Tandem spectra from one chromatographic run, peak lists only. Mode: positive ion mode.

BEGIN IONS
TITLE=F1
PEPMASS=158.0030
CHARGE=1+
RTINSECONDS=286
55.935 3
78.998 12
97.008 41
106.992 25
125.003 100
END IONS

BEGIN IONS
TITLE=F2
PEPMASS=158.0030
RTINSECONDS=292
55.935 4
78.998 12
97.008 43
106.992 26
112.076 3
125.003 100
148.018 3
END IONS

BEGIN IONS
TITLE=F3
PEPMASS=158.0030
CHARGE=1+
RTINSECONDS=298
78.998 10
97.008 40
106.992 24
112.076 5
125.003 100
148.018 4
END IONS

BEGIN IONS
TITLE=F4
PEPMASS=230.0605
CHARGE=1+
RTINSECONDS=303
55.055 13
97.008 29
125.003 25
148.019 11
161.039 33
171.023 9
179.049 65
189.034 100
207.044 67
225.055 19
END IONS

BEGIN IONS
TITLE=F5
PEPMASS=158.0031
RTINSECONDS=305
69.071 3
78.998 11
95.086 4
97.008 43
106.992 26
112.076 4
112.112 21
125.003 100
148.018 5
END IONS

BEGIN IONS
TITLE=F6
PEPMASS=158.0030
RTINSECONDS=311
78.998 11
97.008 40
106.992 24
112.112 3
125.003 100
148.018 7
END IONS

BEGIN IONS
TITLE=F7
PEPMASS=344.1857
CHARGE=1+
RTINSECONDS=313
85.030 11
95.086 9
137.060 4
143.049 14
151.075 24
165.091 5
175.075 12
177.078 9
192.102 100
344.182 79
END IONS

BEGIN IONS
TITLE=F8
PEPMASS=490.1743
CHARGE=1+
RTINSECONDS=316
85.029 9
120.011 9
122.027 7
141.000 24
175.112 5
183.047 90
193.122 7
225.094 53
314.142 24
490.173 100
END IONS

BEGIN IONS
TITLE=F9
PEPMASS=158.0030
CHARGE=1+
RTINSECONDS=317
78.998 10
97.008 40
106.992 24
125.003 100
148.019 8
END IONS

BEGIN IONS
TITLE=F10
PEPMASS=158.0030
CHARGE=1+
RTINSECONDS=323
78.998 10
97.008 42
106.992 23
112.113 3
125.003 100
148.019 10
END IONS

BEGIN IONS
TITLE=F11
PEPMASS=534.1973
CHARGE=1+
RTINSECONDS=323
85.029 5
175.075 6
192.102 11
220.097 68
267.101 7
268.109 21
299.128 42
327.122 6
358.164 57
534.196 100
END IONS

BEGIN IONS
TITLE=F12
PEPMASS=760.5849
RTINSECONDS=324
70.066 27
84.045 10
84.081 25
86.097 56
110.072 18
120.081 51
125.000 24
129.102 10
184.073 100
760.583 56
END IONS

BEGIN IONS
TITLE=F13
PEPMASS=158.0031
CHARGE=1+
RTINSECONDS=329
78.998 10
97.008 40
106.992 25
112.076 3
112.112 4
125.003 100
148.018 10
END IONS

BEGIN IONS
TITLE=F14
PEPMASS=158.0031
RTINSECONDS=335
78.998 11
97.008 43
106.992 25
112.112 4
120.024 4
125.003 100
130.008 3
148.019 10
END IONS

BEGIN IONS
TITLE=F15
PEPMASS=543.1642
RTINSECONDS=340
191.053 10
206.061 11
232.042 7
246.095 100
264.105 31
271.205 10
331.226 19
349.237 8
367.132 60
543.164 71
END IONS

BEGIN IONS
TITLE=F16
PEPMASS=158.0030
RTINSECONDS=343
78.998 11
97.008 42
106.992 27
112.112 3
120.024 4
125.003 100
130.008 4
148.018 11
END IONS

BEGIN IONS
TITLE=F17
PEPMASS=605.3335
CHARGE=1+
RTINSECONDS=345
136.076 8
164.071 13
194.117 11
225.138 4
283.144 4
285.123 4
357.180 98
463.220 4
480.248 4
605.330 100
END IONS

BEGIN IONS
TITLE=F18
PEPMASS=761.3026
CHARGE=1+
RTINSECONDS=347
60.082 9
86.097 37
125.000 25
184.073 100
185.077 6
227.118 5
241.133 5
267.113 5
285.123 5
761.301 37
END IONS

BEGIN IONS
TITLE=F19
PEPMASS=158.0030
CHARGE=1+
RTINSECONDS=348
78.998 11
97.008 41
106.992 23
120.024 4
125.003 100
130.008 4
148.018 11
END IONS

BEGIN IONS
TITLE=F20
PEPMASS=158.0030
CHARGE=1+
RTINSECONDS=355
78.998 9
97.008 38
106.992 23
112.112 3
120.024 4
125.003 100
130.008 4
148.018 12
END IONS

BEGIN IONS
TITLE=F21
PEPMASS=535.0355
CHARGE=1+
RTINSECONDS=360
96.951 7
144.084 5
183.951 12
188.074 17
201.962 16
293.958 7
301.979 9
302.988 55
348.976 16
535.035 100
END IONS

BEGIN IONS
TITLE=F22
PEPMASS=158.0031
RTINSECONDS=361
78.998 12
97.008 46
106.992 26
112.112 4
120.024 4
125.003 100
130.008 4
148.018 12
END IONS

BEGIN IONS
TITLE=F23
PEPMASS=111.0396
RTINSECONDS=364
55.055 5
68.050 9
77.999 3
82.053 5
83.061 11
87.005 29
88.005 100
97.010 94
99.014 10
106.015 8
END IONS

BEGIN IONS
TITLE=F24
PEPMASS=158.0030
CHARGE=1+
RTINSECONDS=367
78.998 11
97.008 43
106.992 26
112.112 3
120.024 3
125.003 100
130.008 4
148.018 11
END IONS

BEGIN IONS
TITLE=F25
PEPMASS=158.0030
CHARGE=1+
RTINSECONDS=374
78.998 11
97.008 40
106.992 25
112.112 3
120.024 3
125.003 100
130.008 4
148.018 12
END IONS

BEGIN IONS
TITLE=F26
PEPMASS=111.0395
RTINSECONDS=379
82.053 5
83.061 9
87.005 25
88.005 100
89.003 4
96.010 5
97.010 66
99.014 8
100.011 5
106.015 6
END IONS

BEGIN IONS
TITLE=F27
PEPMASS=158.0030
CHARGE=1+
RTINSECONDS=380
78.998 11
97.008 42
106.992 25
112.112 4
120.024 4
125.003 100
130.008 5
148.018 13
END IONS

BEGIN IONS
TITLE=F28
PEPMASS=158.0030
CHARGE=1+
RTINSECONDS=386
78.998 11
97.008 42
106.992 26
112.112 3
120.024 4
125.003 100
130.008 5
148.018 12
END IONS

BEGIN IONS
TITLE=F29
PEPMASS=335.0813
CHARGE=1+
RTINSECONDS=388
55.935 14
178.979 13
192.995 30
207.009 13
235.041 45
268.076 14
294.054 67
312.065 100
326.069 30
335.081 30
END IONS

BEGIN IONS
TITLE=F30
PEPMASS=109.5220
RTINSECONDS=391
77.999 7
86.007 7
87.005 100
96.010 13
END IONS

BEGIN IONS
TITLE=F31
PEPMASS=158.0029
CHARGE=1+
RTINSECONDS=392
78.998 11
97.008 40
106.992 24
112.112 4
120.024 4
125.003 100
130.008 4
148.018 13
END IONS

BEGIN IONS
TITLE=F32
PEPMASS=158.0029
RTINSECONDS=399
78.998 10
97.008 41
106.992 24
112.112 4
120.024 5
125.003 100
130.008 5
148.018 12
END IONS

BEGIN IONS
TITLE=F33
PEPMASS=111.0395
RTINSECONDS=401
68.050 6
78.999 4
82.053 4
83.061 8
87.005 34
88.005 100
97.010 86
99.014 9
100.011 7
106.015 8
END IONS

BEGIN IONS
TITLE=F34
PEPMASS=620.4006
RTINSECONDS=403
60.082 12
85.029 97
141.018 9
193.041 15
211.052 6
373.075 7
391.086 8
444.368 19
585.130 12
620.400 100
END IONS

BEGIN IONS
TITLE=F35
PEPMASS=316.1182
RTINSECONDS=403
60.082 7
85.029 91
162.055 26
200.108 10
228.066 7
228.102 26
242.104 8
256.096 100
284.090 30
316.117 83
END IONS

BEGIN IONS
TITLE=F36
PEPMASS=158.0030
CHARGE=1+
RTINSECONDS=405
55.935 3
78.998 14
97.008 45
106.992 25
112.112 4
120.024 5
125.003 100
130.008 4
148.018 12
END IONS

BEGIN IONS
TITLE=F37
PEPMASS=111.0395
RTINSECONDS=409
68.050 4
78.999 4
83.061 4
87.005 20
88.005 100
96.010 4
97.010 87
99.014 6
100.011 6
106.015 7
END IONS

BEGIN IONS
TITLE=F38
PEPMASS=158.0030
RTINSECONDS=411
78.998 11
97.008 40
106.992 24
112.112 5
120.024 4
125.003 100
130.008 5
148.018 12
END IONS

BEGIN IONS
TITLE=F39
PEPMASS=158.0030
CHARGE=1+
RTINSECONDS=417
78.998 12
97.008 43
106.992 26
112.112 3
120.024 4
125.003 100
130.008 6
148.018 14
END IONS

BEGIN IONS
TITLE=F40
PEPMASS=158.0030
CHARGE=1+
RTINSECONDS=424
78.998 11
97.008 42
106.992 25
120.024 5
125.003 100
130.008 4
148.018 13
END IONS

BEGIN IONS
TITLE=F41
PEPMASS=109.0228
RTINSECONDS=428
67.055 11
74.998 6
77.002 9
81.070 5
86.007 100
87.005 37
95.012 15
98.014 12
109.023 3
END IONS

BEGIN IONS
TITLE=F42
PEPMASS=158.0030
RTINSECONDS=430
78.998 10
97.008 41
106.992 25
112.112 4
120.024 4
125.003 100
130.008 6
148.018 14
END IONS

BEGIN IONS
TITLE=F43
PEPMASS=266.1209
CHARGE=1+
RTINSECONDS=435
96.948 4
140.071 8
152.071 19
218.063 7
220.133 8
232.079 5
233.086 11
248.110 100
END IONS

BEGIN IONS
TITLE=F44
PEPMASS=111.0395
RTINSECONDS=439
68.050 3
79.000 4
83.061 6
87.005 55
88.005 100
96.010 7
97.010 84
99.014 15
106.015 5
END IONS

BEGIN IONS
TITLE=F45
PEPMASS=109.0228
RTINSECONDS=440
67.055 9
74.998 5
77.002 8
81.070 4
86.007 100
87.005 39
95.012 14
96.010 4
98.014 10
109.023 4
END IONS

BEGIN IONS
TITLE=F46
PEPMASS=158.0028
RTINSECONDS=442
78.998 11
97.008 41
106.992 24
112.112 4
120.024 5
125.003 100
130.008 5
148.018 14
END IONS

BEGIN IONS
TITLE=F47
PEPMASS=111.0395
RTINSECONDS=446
68.050 3
78.000 4
83.061 5
87.005 40
88.005 100
96.010 6
97.010 79
99.014 11
100.012 5
106.015 7
END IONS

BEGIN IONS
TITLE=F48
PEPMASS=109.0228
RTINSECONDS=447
67.055 10
74.998 6
77.002 9
81.070 5
86.007 100
87.005 33
95.012 12
96.010 6
98.014 13
109.023 5
END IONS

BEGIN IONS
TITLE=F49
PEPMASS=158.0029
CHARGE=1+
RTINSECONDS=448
55.935 3
78.998 10
97.008 40
106.992 25
112.112 4
120.024 5
125.003 100
130.008 5
148.018 15
END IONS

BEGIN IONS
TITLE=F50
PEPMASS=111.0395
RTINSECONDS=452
79.000 5
87.005 52
88.005 100
96.010 7
97.010 87
99.014 10
100.012 4
106.015 6
END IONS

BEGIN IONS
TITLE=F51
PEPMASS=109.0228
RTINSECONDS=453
67.055 9
74.998 6
77.002 11
81.070 3
86.007 100
87.005 25
95.012 13
96.010 4
98.014 15
109.023 5
END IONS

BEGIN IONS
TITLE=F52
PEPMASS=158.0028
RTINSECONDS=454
55.935 4
78.998 11
97.008 41
106.992 26
112.112 4
120.024 4
125.003 100
130.008 5
148.018 14
END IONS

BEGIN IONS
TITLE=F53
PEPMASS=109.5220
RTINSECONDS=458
77.999 9
86.007 6
87.005 100
96.010 13
END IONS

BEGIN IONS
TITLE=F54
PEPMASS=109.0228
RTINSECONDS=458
67.055 7
74.998 6
77.002 10
86.007 100
87.005 39
95.012 15
96.010 7
98.014 14
109.023 6
END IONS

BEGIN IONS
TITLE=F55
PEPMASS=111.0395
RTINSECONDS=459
77.999 4
79.000 6
83.061 4
87.005 54
88.005 100
96.010 8
97.010 76
99.014 13
106.015 6
END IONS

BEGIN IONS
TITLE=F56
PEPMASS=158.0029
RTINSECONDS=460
55.935 3
78.998 10
97.008 42
106.992 24
112.112 4
120.024 5
125.003 100
130.008 5
148.018 15
END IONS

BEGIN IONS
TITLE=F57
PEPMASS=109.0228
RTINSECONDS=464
67.055 6
74.998 4
77.002 9
77.999 3
86.007 100
87.005 35
95.012 13
96.010 7
98.014 13
109.023 5
END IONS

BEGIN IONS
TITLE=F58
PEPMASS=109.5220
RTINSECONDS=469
77.999 8
86.007 7
87.005 100
96.010 13
END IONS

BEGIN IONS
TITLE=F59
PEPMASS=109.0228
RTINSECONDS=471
67.055 5
74.998 4
77.002 8
77.999 3
86.007 100
87.005 41
95.012 13
96.010 6
98.014 9
109.023 7
END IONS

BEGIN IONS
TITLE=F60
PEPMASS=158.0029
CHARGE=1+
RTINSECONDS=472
78.998 10
97.008 39
106.992 23
112.112 4
120.024 4
125.003 100
130.008 6
148.018 14
END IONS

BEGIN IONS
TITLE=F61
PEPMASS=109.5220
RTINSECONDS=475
77.999 9
86.007 7
87.005 100
96.010 14
END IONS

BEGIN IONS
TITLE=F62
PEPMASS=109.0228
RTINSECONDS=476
67.055 5
74.998 4
77.002 10
77.999 5
86.007 100
87.005 57
95.012 12
96.010 8
98.014 9
109.023 4
END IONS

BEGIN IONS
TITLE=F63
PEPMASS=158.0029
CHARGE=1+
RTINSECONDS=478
55.935 4
78.998 13
97.008 42
106.992 26
112.112 4
120.024 5
125.003 100
130.008 6
148.018 15
END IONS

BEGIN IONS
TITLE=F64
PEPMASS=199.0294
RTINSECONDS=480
74.097 16
78.998 8
97.008 23
106.992 38
125.003 100
128.951 8
146.961 9
148.018 12
158.003 43
176.013 37
END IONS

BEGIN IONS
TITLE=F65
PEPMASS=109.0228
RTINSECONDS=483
67.055 4
74.998 4
77.002 9
86.007 100
87.005 28
95.012 13
96.010 3
98.014 8
109.023 5
END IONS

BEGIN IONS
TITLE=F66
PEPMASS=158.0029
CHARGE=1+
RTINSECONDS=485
78.998 9
97.008 39
106.992 25
112.112 3
120.024 5
125.003 100
130.008 5
148.018 15
END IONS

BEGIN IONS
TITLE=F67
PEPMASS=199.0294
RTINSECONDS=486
74.097 15
78.998 8
97.008 21
106.992 41
125.003 100
128.951 10
146.961 10
148.018 10
158.003 44
176.013 34
END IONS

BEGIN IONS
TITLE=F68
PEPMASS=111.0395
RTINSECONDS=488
77.999 7
78.999 5
87.005 75
88.005 100
96.010 11
97.010 88
99.014 20
100.012 6
106.015 4
END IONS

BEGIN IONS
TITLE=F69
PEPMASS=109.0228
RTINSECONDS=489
67.055 4
74.998 4
77.002 9
77.999 3
86.007 100
87.005 40
95.012 12
96.010 4
98.014 9
109.023 5
END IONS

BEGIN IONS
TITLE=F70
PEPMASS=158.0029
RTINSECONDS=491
78.998 12
97.008 43
106.992 27
112.112 3
120.024 5
125.003 100
130.008 5
148.018 15
END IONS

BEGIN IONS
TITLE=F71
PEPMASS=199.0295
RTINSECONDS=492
74.097 15
78.998 10
97.008 23
106.992 40
125.003 100
128.951 11
146.961 10
148.018 10
158.003 43
176.013 34
END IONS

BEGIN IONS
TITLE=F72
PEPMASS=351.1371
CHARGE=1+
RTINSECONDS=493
218.063 8
232.079 5
233.087 11
248.110 100
294.115 3
351.137 70
END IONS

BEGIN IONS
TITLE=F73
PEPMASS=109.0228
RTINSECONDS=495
74.998 5
77.002 10
77.999 4
86.007 100
87.005 31
95.012 15
96.010 5
98.014 8
109.023 6
END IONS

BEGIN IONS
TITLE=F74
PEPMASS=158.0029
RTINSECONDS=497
78.998 11
97.008 44
106.992 25
112.112 4
120.024 5
125.003 100
130.008 6
148.018 15
END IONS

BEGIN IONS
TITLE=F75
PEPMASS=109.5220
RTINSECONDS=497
77.999 8
86.007 6
87.005 100
96.010 15
END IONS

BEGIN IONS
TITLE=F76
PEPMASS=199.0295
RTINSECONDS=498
74.097 16
78.998 10
97.008 21
106.992 46
125.003 100
128.951 10
146.961 10
148.018 10
158.003 48
176.013 37
END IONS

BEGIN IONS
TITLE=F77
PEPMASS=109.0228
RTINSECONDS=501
67.055 3
74.998 4
77.002 9
77.999 5
86.007 100
87.005 40
95.012 12
96.010 5
98.014 9
109.023 3
END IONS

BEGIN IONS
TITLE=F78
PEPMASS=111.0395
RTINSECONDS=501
72.938 4
77.999 5
78.999 3
87.005 79
88.005 100
96.010 8
97.010 85
99.014 16
106.015 5
END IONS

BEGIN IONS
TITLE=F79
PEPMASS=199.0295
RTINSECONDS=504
74.097 17
78.998 11
97.008 23
106.992 42
125.003 100
128.951 11
146.961 9
148.018 11
158.003 50
176.013 40
END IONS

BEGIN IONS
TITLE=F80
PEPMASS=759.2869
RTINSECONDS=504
60.082 8
71.074 4
86.097 37
98.985 3
125.000 24
184.073 100
185.077 4
297.123 12
583.255 4
759.286 15
END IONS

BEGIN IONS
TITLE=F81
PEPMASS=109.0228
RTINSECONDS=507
74.998 4
77.002 9
77.999 4
86.007 100
87.005 42
95.012 14
96.010 5
98.014 9
109.023 4
END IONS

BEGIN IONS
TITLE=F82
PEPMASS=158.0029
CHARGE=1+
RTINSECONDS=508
55.935 3
78.998 12
97.008 44
106.992 23
112.112 3
120.024 6
125.003 100
130.008 5
148.018 15
END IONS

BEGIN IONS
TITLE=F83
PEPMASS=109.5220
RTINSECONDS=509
77.999 8
86.007 6
87.005 100
96.010 15
END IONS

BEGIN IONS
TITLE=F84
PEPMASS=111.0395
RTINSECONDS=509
72.938 5
77.999 8
78.999 4
87.005 83
88.005 100
96.010 13
97.010 78
99.014 22
106.015 7
END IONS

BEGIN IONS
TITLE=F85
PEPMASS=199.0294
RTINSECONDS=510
74.097 15
78.998 11
97.008 21
106.992 45
125.003 100
128.951 10
146.961 9
148.018 10
158.003 46
176.013 35
END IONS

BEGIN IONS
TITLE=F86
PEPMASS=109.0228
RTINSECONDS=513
74.998 5
77.002 8
77.999 4
86.007 100
87.005 54
95.012 11
96.010 7
98.014 12
109.023 5
END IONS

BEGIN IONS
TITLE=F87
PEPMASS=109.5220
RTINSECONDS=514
77.999 7
86.007 7
87.005 100
96.010 15
END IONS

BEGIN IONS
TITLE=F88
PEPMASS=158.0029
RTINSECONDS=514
78.998 12
97.008 43
106.992 25
112.112 3
120.024 5
125.003 100
130.008 6
148.018 15
END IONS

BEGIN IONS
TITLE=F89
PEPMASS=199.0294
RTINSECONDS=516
74.097 13
78.998 10
97.008 22
106.992 44
125.003 100
128.951 9
146.961 9
148.018 10
158.003 47
176.013 35
END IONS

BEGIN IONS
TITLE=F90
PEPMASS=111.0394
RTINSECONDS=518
77.999 5
78.999 5
87.005 66
88.005 100
96.010 7
97.010 78
99.014 17
106.015 5
END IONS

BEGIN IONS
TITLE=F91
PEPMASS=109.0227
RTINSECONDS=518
74.998 5
77.002 8
77.999 5
86.007 100
87.005 69
95.012 14
96.010 7
98.014 7
END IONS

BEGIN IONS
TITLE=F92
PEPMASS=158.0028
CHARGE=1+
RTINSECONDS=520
78.998 13
97.008 43
106.992 27
112.112 3
120.024 4
125.003 100
130.008 5
148.018 15
END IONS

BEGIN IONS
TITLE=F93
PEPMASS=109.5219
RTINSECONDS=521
77.999 9
86.007 7
87.005 100
96.010 15
END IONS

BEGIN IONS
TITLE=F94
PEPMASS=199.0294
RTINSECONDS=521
74.097 13
78.998 12
97.008 21
106.992 44
125.003 100
128.951 8
146.961 7
148.018 10
158.003 45
176.013 38
END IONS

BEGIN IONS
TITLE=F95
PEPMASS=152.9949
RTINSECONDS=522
70.942 40
88.005 25
89.002 100
97.010 23
98.008 77
100.015 28
111.969 49
112.018 79
117.960 21
129.979 33
END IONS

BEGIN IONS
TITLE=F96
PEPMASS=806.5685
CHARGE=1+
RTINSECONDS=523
60.082 9
71.074 5
86.097 42
98.984 3
104.107 3
125.000 25
184.073 100
806.567 67
END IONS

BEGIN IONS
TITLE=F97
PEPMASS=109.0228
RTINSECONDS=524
74.998 4
77.002 9
86.007 100
87.005 33
95.012 13
96.010 5
98.014 7
109.023 4
END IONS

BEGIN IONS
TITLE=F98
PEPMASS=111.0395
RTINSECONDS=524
77.999 9
79.000 8
87.005 79
88.005 100
96.010 12
96.947 6
97.010 80
99.014 23
100.011 5
106.015 9
END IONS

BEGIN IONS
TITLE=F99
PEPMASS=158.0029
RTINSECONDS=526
78.998 10
97.008 40
106.992 24
112.112 3
120.024 5
125.003 100
130.008 6
148.018 17
END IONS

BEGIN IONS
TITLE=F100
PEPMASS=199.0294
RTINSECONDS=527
74.097 14
78.998 11
97.008 20
106.992 42
125.003 100
128.951 11
146.961 10
148.018 9
158.003 45
176.013 34
END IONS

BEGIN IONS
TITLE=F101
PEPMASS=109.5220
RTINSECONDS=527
77.999 9
86.007 7
87.005 100
96.010 14
END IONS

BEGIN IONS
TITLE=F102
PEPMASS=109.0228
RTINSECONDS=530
74.998 4
77.002 9
86.007 100
87.005 32
95.012 12
96.010 5
98.014 8
109.023 3
END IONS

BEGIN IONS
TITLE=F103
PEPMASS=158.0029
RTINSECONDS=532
78.998 11
97.008 39
106.992 26
112.112 4
120.024 5
125.003 100
130.008 6
148.018 15
END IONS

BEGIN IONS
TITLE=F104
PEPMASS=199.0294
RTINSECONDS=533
74.097 13
78.998 10
97.008 21
106.992 44
125.003 100
128.951 11
146.961 9
148.018 10
158.003 47
176.013 39
END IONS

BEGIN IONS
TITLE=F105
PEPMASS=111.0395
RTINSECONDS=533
72.938 4
78.000 8
87.005 76
88.005 100
89.002 3
96.010 13
97.010 68
98.008 3
99.014 17
106.015 6
END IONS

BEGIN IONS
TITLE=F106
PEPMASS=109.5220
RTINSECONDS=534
77.999 10
86.007 6
87.005 100
96.010 14
END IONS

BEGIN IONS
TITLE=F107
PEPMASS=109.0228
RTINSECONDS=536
74.998 5
77.002 10
86.007 100
87.005 58
95.012 12
96.010 9
98.014 7
END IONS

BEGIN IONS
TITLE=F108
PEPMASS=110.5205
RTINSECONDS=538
77.999 9
87.005 100
88.005 5
96.010 15
97.010 4
END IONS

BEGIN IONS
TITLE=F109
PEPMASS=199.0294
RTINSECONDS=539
74.097 12
78.998 10
97.008 21
106.992 41
125.003 100
128.951 10
146.961 10
148.018 10
158.003 48
176.013 33
END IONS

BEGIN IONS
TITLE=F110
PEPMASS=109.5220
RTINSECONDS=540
77.999 8
86.007 6
87.005 100
96.010 13
END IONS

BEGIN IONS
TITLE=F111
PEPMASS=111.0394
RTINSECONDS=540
72.938 6
77.999 5
79.000 6
87.005 81
88.005 100
96.010 12
97.010 83
99.013 21
100.011 4
106.015 6
END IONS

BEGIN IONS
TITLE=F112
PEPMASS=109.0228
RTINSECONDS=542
74.998 4
77.002 10
77.999 6
86.007 100
87.005 72
95.012 15
96.010 10
98.014 7
109.022 4
END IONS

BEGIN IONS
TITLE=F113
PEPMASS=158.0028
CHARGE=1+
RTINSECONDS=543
78.998 12
97.008 40
106.992 26
112.112 4
120.024 6
125.003 100
130.008 6
148.018 16
END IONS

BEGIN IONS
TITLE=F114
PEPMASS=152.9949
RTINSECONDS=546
70.942 38
88.005 22
89.002 100
97.010 20
98.008 77
100.015 27
111.969 44
112.018 78
117.960 20
129.979 31
END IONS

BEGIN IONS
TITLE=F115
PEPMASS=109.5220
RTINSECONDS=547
77.999 9
86.007 7
87.005 100
96.010 14
END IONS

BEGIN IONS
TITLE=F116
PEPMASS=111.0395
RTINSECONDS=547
77.999 9
87.005 82
88.005 100
90.009 4
96.010 12
97.010 76
99.014 19
100.012 4
106.015 6
END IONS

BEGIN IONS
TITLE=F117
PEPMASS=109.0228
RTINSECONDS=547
74.998 4
77.002 9
77.999 7
86.007 100
87.005 65
95.012 13
96.010 11
98.014 8
109.023 4
END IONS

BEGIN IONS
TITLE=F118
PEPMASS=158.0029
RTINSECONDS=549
78.998 12
97.008 42
106.992 26
112.112 3
120.024 5
125.003 100
130.008 7
148.018 16
END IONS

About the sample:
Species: Homo sapiens
Study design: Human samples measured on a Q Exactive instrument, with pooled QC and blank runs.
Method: Q Exactive
Study: data grenoble-08-06-2020-blabla
Accession: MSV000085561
